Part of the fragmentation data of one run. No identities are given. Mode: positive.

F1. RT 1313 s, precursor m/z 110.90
68.87 / 245
82.91 / 66
90.28 / 999
92.92 / 62
99.20 / 155
110.91 / 87

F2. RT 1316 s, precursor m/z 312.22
141.63 / 101
175.28 / 96
180.95 / 187
182.27 / 208
197.06 / 157
200.04 / 128
211.90 / 111
214.14 / 101
228.02 / 163
238.45 / 194
239.06 / 91
248.41 / 252
252.12 / 115
252.98 / 202
254.14 / 145
256.23 / 119
266.20 / 226
270.26 / 447
271.22 / 98
276.01 / 116
281.14 / 205
282.04 / 85
283.10 / 169
294.23 / 999
295.05 / 200
297.40 / 144
302.49 / 85
312.30 / 471

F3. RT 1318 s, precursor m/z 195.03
108.98 / 22
120.96 / 36
123.06 / 39
134.90 / 107
136.96 / 110
138.91 / 38
148.87 / 129
151.03 / 23
152.99 / 133
153.84 / 30
159.06 / 42
166.93 / 999
176.99 / 382

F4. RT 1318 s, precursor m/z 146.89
105.72 / 999
119.00 / 134
146.83 / 104

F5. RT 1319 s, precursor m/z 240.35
78.82 / 22
80.92 / 142
82.97 / 208
84.73 / 79
94.83 / 569
96.83 / 94
98.84 / 31
108.96 / 999
109.96 / 34
112.89 / 26
122.99 / 251
136.97 / 31
153.92 / 38
165.10 / 55
180.00 / 32
182.04 / 104
183.03 / 997
184.02 / 35
194.09 / 84
195.81 / 27
197.14 / 56
198.06 / 23
199.01 / 189
204.06 / 40
211.95 / 80
222.12 / 255
223.15 / 109
240.17 / 766

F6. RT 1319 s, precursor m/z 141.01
80.97 / 37
82.87 / 28
84.87 / 40
86.88 / 27
94.83 / 101
96.87 / 130
98.93 / 152
108.90 / 28
112.90 / 86
122.93 / 999
141.06 / 22

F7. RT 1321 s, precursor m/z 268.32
81.02 / 183
84.87 / 122
94.94 / 456
96.95 / 193
108.96 / 291
122.82 / 346
137.00 / 153
149.12 / 86
154.04 / 84
204.02 / 89
210.05 / 137
211.17 / 165
211.97 / 121
222.05 / 90
223.13 / 78
223.98 / 79
226.20 / 119
226.98 / 221
228.05 / 96
232.07 / 226
239.09 / 150
241.24 / 90
247.52 / 98
250.08 / 999
251.24 / 130
252.03 / 74
252.96 / 109
268.28 / 244

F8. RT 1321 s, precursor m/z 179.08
92.98 / 42
94.95 / 76
106.99 / 91
108.84 / 97
118.97 / 109
120.88 / 248
122.93 / 191
132.92 / 100
135.00 / 62
136.93 / 999
137.87 / 306
151.02 / 221
161.02 / 746
178.88 / 43

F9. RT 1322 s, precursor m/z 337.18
121.02 / 88
122.86 / 50
149.00 / 48
177.20 / 38
179.03 / 38
189.32 / 67
193.02 / 40
205.24 / 59
207.12 / 34
218.96 / 66
221.10 / 39
223.09 / 74
231.01 / 37
238.78 / 118
249.06 / 153
251.33 / 34
261.17 / 59
263.05 / 93
266.25 / 48
276.27 / 66
277.12 / 123
279.09 / 358
281.15 / 35
291.09 / 163
293.23 / 48
295.72 / 153
301.22 / 81
319.23 / 999

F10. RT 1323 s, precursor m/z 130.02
55.98 / 11
56.97 / 151
73.83 / 480
83.84 / 55
87.95 / 12
88.87 / 84
101.97 / 10
108.80 / 12
111.77 / 57
130.07 / 999

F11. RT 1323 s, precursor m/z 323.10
104.90 / 44
136.98 / 55
150.20 / 56
163.03 / 47
177.04 / 76
178.96 / 67
192.82 / 75
195.24 / 59
209.13 / 205
215.01 / 74
217.04 / 70
221.19 / 49
225.10 / 61
235.08 / 86
249.05 / 103
262.38 / 112
263.17 / 194
264.31 / 61
265.10 / 383
277.13 / 72
279.11 / 59
282.05 / 124
287.06 / 120
293.04 / 62
294.90 / 50
299.96 / 65
304.52 / 65
305.23 / 999

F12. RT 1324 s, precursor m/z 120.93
78.96 / 82
90.86 / 24
92.90 / 999
104.96 / 350
120.95 / 535

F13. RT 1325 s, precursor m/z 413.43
154.96 / 40
208.94 / 38
211.09 / 40
222.96 / 119
253.09 / 66
255.07 / 83
265.14 / 51
269.14 / 113
271.43 / 49
281.11 / 78
283.22 / 61
295.08 / 44
297.13 / 58
299.16 / 38
307.21 / 76
312.98 / 40
325.06 / 56
349.17 / 81
352.11 / 54
353.16 / 53
354.19 / 45
355.11 / 45
367.21 / 53
375.65 / 41
377.24 / 72
395.26 / 999
396.29 / 54
413.28 / 58

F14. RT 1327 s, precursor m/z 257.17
158.89 / 32
187.01 / 24
197.02 / 28
199.04 / 45
213.18 / 24
214.19 / 30
215.14 / 62
215.94 / 30
226.99 / 529
229.12 / 46
239.00 / 165
242.02 / 999
257.19 / 117

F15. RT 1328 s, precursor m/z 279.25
122.88 / 21
191.02 / 21
201.08 / 24
219.22 / 50
221.16 / 103
233.18 / 23
237.94 / 999
243.17 / 33
255.89 / 57
261.14 / 150

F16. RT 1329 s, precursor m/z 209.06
82.73 / 35
94.90 / 33
96.88 / 33
106.92 / 81
109.06 / 103
110.72 / 39
112.90 / 74
120.99 / 119
122.99 / 129
124.93 / 116
133.06 / 54
134.99 / 236
137.02 / 38
138.91 / 88
147.02 / 49
149.01 / 245
151.00 / 190
152.99 / 221
163.02 / 259
167.06 / 250
167.98 / 494
173.15 / 55
176.74 / 77
181.04 / 126
191.11 / 999
193.12 / 57
194.00 / 51
208.98 / 43

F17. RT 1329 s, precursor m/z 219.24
80.82 / 22
94.98 / 20
108.96 / 39
118.90 / 24
121.01 / 53
123.04 / 59
132.99 / 24
134.94 / 71
137.05 / 22
148.99 / 27
159.03 / 84
160.94 / 168
163.02 / 89
173.04 / 72
175.13 / 38
177.06 / 171
182.96 / 37
189.89 / 25
191.05 / 86
201.03 / 431
203.02 / 999
219.10 / 55

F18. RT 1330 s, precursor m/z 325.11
109.05 / 38
122.90 / 87
136.90 / 132
148.01 / 37
159.07 / 39
193.03 / 69
206.97 / 38
221.41 / 69
223.12 / 59
229.23 / 46
237.01 / 87
241.04 / 55
249.18 / 49
250.49 / 36
251.16 / 85
263.08 / 44
264.18 / 74
265.18 / 125
267.06 / 118
269.19 / 53
279.30 / 151
284.05 / 76
288.67 / 63
293.09 / 92
295.04 / 40
297.27 / 56
307.11 / 999
325.50 / 42

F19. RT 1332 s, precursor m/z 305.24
162.99 / 25
173.01 / 72
175.03 / 48
177.14 / 31
183.30 / 38
191.01 / 31
203.00 / 52
217.08 / 275
231.03 / 54
241.16 / 999
242.44 / 61
243.21 / 72
244.98 / 275
247.08 / 122
251.52 / 35
255.05 / 63
258.14 / 72
259.20 / 340
261.17 / 56
263.28 / 35
264.08 / 46
269.08 / 469
270.20 / 147
271.23 / 155
273.14 / 68
287.15 / 348
288.08 / 45
305.24 / 174

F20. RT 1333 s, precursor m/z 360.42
118.93 / 160
240.27 / 219
242.23 / 63
268.24 / 999
342.10 / 24
360.38 / 24

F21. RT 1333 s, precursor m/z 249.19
106.95 / 76
118.87 / 56
122.78 / 114
135.01 / 170
137.02 / 144
146.95 / 56
149.00 / 55
160.93 / 223
164.96 / 114
171.00 / 57
172.98 / 72
175.06 / 91
176.94 / 76
179.06 / 106
187.12 / 121
188.99 / 295
191.12 / 418
193.09 / 99
203.06 / 305
205.06 / 63
207.03 / 184
207.99 / 91
212.96 / 101
220.99 / 78
231.20 / 999
232.18 / 74
234.26 / 64
240.62 / 55

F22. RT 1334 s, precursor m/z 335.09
122.91 / 78
150.77 / 56
163.14 / 129
165.00 / 65
168.89 / 62
191.07 / 80
201.24 / 63
203.03 / 95
209.14 / 59
217.10 / 112
221.17 / 95
235.01 / 102
247.14 / 183
273.20 / 104
274.21 / 230
275.19 / 196
276.37 / 111
277.16 / 473
279.00 / 58
289.06 / 123
291.23 / 94
293.17 / 61
293.98 / 151
299.26 / 181
301.53 / 96
316.57 / 196
317.34 / 999
335.34 / 133

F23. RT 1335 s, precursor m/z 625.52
211.21 / 237
222.07 / 308
279.25 / 230
333.18 / 224
351.25 / 260
365.21 / 305
375.91 / 227
379.19 / 191
393.24 / 178
395.38 / 174
403.25 / 217
420.94 / 226
435.16 / 195
437.27 / 543
439.21 / 222
444.92 / 201
467.30 / 233
495.21 / 443
519.17 / 268
525.36 / 201
537.23 / 255
551.45 / 598
565.46 / 533
567.04 / 234
587.44 / 290
589.47 / 479
607.20 / 999
625.47 / 283

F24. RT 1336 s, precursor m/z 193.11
80.86 / 32
92.75 / 25
94.87 / 65
96.81 / 24
106.93 / 76
108.94 / 146
110.97 / 27
118.95 / 108
121.01 / 61
122.98 / 170
133.06 / 120
135.04 / 222
137.05 / 206
146.96 / 260
149.07 / 50
150.32 / 43
150.96 / 477
151.88 / 42
163.05 / 21
165.01 / 215
175.00 / 999
193.25 / 34

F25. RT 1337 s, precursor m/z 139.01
68.87 / 37
80.83 / 68
92.95 / 91
94.87 / 217
96.04 / 125
96.86 / 533
97.88 / 96
98.86 / 25
106.99 / 32
111.00 / 216
120.96 / 999
138.95 / 196

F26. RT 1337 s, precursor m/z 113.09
56.86 / 23
58.77 / 21
64.97 / 21
66.92 / 141
68.81 / 37
70.84 / 47
82.91 / 54
84.89 / 411
91.57 / 340
92.76 / 999
94.83 / 657
97.91 / 41
100.59 / 61
101.27 / 62
112.97 / 102

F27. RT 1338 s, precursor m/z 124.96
68.83 / 68
80.96 / 81
82.94 / 93
96.89 / 544
106.88 / 999
124.99 / 200

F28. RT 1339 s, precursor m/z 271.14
112.90 / 25
158.04 / 27
173.04 / 52
183.04 / 39
187.07 / 21
197.01 / 32
199.11 / 32
200.98 / 258
211.02 / 22
213.11 / 56
215.05 / 69
225.08 / 53
229.03 / 57
240.18 / 848
241.10 / 47
242.53 / 95
243.18 / 999
253.07 / 263
254.16 / 234
255.24 / 95
256.06 / 37
271.19 / 78

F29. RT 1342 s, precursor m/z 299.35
98.90 / 418
99.96 / 49
137.01 / 54
154.98 / 49
197.04 / 93
209.11 / 68
210.96 / 120
225.18 / 55
226.25 / 39
227.04 / 62
229.12 / 40
238.02 / 291
238.90 / 94
240.41 / 60
242.86 / 72
253.16 / 624
254.14 / 641
255.09 / 39
256.05 / 43
257.49 / 88
258.26 / 79
262.90 / 126
268.28 / 874
270.18 / 55
271.23 / 162
281.12 / 999
282.28 / 199
299.27 / 92

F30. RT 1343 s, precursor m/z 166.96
93.02 / 25
94.85 / 847
96.87 / 40
106.87 / 126
108.85 / 240
110.81 / 121
120.88 / 248
122.91 / 476
124.89 / 171
125.85 / 68
135.10 / 21
138.99 / 272
148.97 / 999
157.59 / 28
167.06 / 24

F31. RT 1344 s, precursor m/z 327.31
98.92 / 92
109.01 / 147
122.90 / 110
125.03 / 112
132.95 / 149
134.86 / 96
138.92 / 83
179.01 / 114
197.02 / 167
217.16 / 374
226.93 / 148
235.28 / 395
238.85 / 86
243.19 / 132
253.19 / 643
263.27 / 93
266.21 / 355
267.14 / 269
269.17 / 141
281.23 / 321
282.15 / 471
285.34 / 143
286.16 / 123
291.09 / 242
296.31 / 108
299.16 / 178
309.14 / 999
327.36 / 140

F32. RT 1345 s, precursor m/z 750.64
222.11 / 25
246.79 / 28
264.05 / 57
303.33 / 84
335.81 / 25
352.32 / 26
365.51 / 32
441.03 / 51
495.85 / 32
505.37 / 38
537.49 / 41
573.33 / 37
591.46 / 26
617.77 / 55
619.71 / 27
620.59 / 41
634.70 / 33
635.57 / 43
679.73 / 99
690.61 / 125
692.22 / 25
697.49 / 134
698.50 / 50
714.63 / 204
715.70 / 246
732.66 / 999
733.61 / 92
750.63 / 51

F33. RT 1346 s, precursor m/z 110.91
68.81 / 155
82.90 / 63
90.26 / 999
92.85 / 62
99.25 / 170
110.91 / 69

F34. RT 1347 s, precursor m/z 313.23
113.05 / 66
122.95 / 43
131.04 / 58
137.06 / 68
159.05 / 39
175.14 / 83
181.00 / 168
183.03 / 130
197.05 / 82
203.08 / 44
207.15 / 49
215.04 / 72
221.50 / 89
240.12 / 38
252.21 / 294
253.13 / 49
255.16 / 139
257.13 / 175
267.08 / 96
268.28 / 999
271.18 / 52
272.04 / 92
277.21 / 91
281.17 / 60
282.14 / 310
285.13 / 102
295.19 / 559
296.14 / 93

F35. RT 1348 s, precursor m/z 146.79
103.80 / 24
105.13 / 150
105.82 / 999
119.03 / 115
146.76 / 98

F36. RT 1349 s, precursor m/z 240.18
71.01 / 53
80.84 / 280
82.84 / 186
84.92 / 106
94.87 / 852
96.98 / 83
99.02 / 25
108.96 / 999
122.93 / 168
123.95 / 25
139.96 / 32
158.03 / 48
159.97 / 25
165.11 / 214
180.09 / 48
180.99 / 53
182.43 / 144
183.11 / 807
194.18 / 35
197.26 / 87
197.96 / 80
199.02 / 195
204.04 / 46
213.31 / 25
222.21 / 191
223.14 / 47
224.89 / 37
240.21 / 868

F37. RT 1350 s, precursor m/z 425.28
193.14 / 79
195.04 / 95
209.25 / 103
221.08 / 93
222.99 / 95
227.22 / 80
235.25 / 118
237.15 / 165
251.14 / 90
265.10 / 182
267.11 / 158
292.98 / 106
295.26 / 239
309.28 / 207
322.29 / 144
323.36 / 276
337.15 / 80
351.22 / 95
361.33 / 97
363.40 / 89
365.18 / 445
367.11 / 213
371.34 / 126
379.47 / 133
381.24 / 88
384.17 / 160
389.25 / 207
407.22 / 999

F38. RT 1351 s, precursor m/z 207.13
80.91 / 29
94.92 / 26
96.98 / 23
106.95 / 78
109.06 / 67
110.95 / 52
118.89 / 98
120.91 / 57
122.95 / 118
133.03 / 119
135.00 / 45
136.87 / 189
142.92 / 26
147.03 / 146
149.01 / 165
150.93 / 183
151.54 / 21
160.97 / 178
162.97 / 47
165.02 / 223
165.88 / 999
179.07 / 149
189.03 / 949
192.09 / 47

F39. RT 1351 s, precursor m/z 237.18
92.91 / 27
96.80 / 42
106.92 / 28
108.89 / 71
110.93 / 41
120.96 / 57
122.94 / 139
125.14 / 24
126.91 / 25
134.98 / 76
136.99 / 43
139.07 / 50
149.01 / 63
153.08 / 43
161.07 / 102
162.95 / 72
167.00 / 68
175.13 / 60
177.08 / 334
179.03 / 335
180.98 / 116
191.02 / 102
192.99 / 80
194.96 / 189
195.94 / 124
201.10 / 120
208.93 / 66
219.02 / 999

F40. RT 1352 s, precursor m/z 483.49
195.18 / 71
209.02 / 152
237.20 / 159
251.01 / 151
253.11 / 77
255.15 / 129
309.14 / 116
321.25 / 93
335.40 / 68
337.10 / 92
347.05 / 111
351.26 / 95
353.24 / 383
369.31 / 69
381.38 / 88
383.21 / 69
395.34 / 91
397.00 / 157
409.36 / 125
413.35 / 116
421.45 / 84
423.49 / 298
425.23 / 140
434.26 / 86
437.32 / 166
438.18 / 89
447.23 / 248
465.19 / 999

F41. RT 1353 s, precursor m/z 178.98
94.91 / 45
106.98 / 73
108.91 / 72
119.01 / 115
120.84 / 230
123.00 / 155
132.96 / 119
134.03 / 27
135.11 / 72
136.92 / 999
137.86 / 340
150.90 / 223
160.95 / 754
178.91 / 26

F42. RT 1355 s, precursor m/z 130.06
56.94 / 63
73.90 / 414
84.12 / 9
88.20 / 15
88.93 / 103
109.02 / 11
111.86 / 45
130.00 / 999

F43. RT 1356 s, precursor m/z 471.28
164.90 / 180
171.98 / 527
173.06 / 175
209.06 / 195
265.09 / 146
267.49 / 495
268.19 / 505
279.46 / 233
281.16 / 150
297.00 / 188
319.08 / 229
325.08 / 207
327.06 / 145
339.29 / 170
341.20 / 386
387.55 / 152
392.72 / 156
395.15 / 297
397.24 / 259
411.16 / 204
425.36 / 209
429.94 / 155
433.69 / 150
435.56 / 224
447.97 / 162
453.27 / 999
462.40 / 192
463.04 / 187

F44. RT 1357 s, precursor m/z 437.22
205.02 / 91
235.21 / 144
251.17 / 58
264.67 / 80
272.30 / 53
277.00 / 99
279.07 / 55
307.12 / 85
319.30 / 115
321.24 / 96
335.15 / 107
337.31 / 49
339.10 / 76
349.27 / 120
363.11 / 55
374.41 / 98
375.33 / 138
377.27 / 343
379.24 / 302
384.50 / 72
385.47 / 59
391.24 / 118
401.29 / 174
402.43 / 379
419.27 / 999
420.39 / 123
423.83 / 61
437.18 / 86

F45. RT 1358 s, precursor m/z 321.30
122.95 / 56
137.09 / 76
148.94 / 39
151.00 / 44
152.84 / 48
160.94 / 87
164.83 / 38
195.15 / 102
205.10 / 46
206.88 / 60
211.03 / 50
217.00 / 59
221.19 / 38
233.15 / 101
237.18 / 52
241.32 / 45
247.16 / 61
256.61 / 46
259.17 / 58
260.80 / 195
263.08 / 366
275.26 / 132
280.17 / 94
285.31 / 116
286.09 / 37
287.24 / 39
293.09 / 36
303.10 / 999

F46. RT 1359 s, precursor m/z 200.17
66.84 / 23
70.84 / 99
73.93 / 114
82.92 / 59
84.89 / 38
87.86 / 999
94.68 / 29
96.92 / 58
99.93 / 66
101.97 / 761
108.89 / 28
115.97 / 336
124.79 / 24
130.06 / 167
143.94 / 76
154.10 / 34
158.05 / 68
158.95 / 83
163.14 / 26
172.17 / 31
181.98 / 126
200.08 / 353

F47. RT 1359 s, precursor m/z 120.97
78.77 / 115
92.90 / 999
104.84 / 308
120.90 / 352

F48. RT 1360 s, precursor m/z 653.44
207.18 / 280
251.25 / 286
277.13 / 298
307.03 / 282
312.23 / 294
323.16 / 267
331.30 / 441
351.21 / 470
365.40 / 307
380.21 / 767
393.16 / 325
401.26 / 274
405.12 / 336
406.20 / 319
437.19 / 390
463.34 / 999
465.21 / 470
479.24 / 403
505.50 / 276
521.25 / 357
539.45 / 317
565.37 / 375
579.32 / 948
591.79 / 337
593.47 / 569
595.49 / 403
609.52 / 404
635.47 / 502

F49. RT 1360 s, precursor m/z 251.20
104.91 / 46
108.97 / 54
111.07 / 49
120.96 / 78
123.00 / 155
124.99 / 37
132.99 / 57
134.95 / 104
137.01 / 66
147.14 / 38
149.06 / 40
151.13 / 35
152.99 / 36
158.76 / 41
162.98 / 78
172.97 / 48
174.90 / 96
177.09 / 70
179.03 / 47
191.04 / 283
192.99 / 319
195.05 / 68
205.11 / 188
209.03 / 181
209.91 / 86
215.09 / 161
223.08 / 68
233.08 / 999

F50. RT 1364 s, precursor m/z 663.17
211.33 / 343
261.17 / 199
311.28 / 249
335.26 / 200
347.20 / 263
361.37 / 197
450.59 / 274
461.53 / 300
463.26 / 318
477.41 / 190
489.37 / 196
517.47 / 591
529.44 / 208
531.37 / 225
551.40 / 194
559.46 / 609
561.33 / 466
563.09 / 327
575.38 / 255
589.44 / 188
601.56 / 372
603.58 / 537
605.41 / 312
616.66 / 192
619.47 / 241
626.44 / 350
644.37 / 290
645.51 / 999

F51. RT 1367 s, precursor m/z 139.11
68.84 / 34
78.92 / 28
80.94 / 94
82.84 / 26
92.79 / 117
94.95 / 166
96.86 / 524
97.80 / 57
98.82 / 38
110.86 / 260
117.96 / 24
120.88 / 999
138.94 / 178

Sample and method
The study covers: Echinacea purpurea, Withania somnifera, Actaea racemosa
Mass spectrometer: LTQ XL
Sample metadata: material: aerial parts
Study: Analysis of botanicals and botanical supplements by LC-MS/MS-based molecular networking: approaches for annotating plant metabolites and authentication
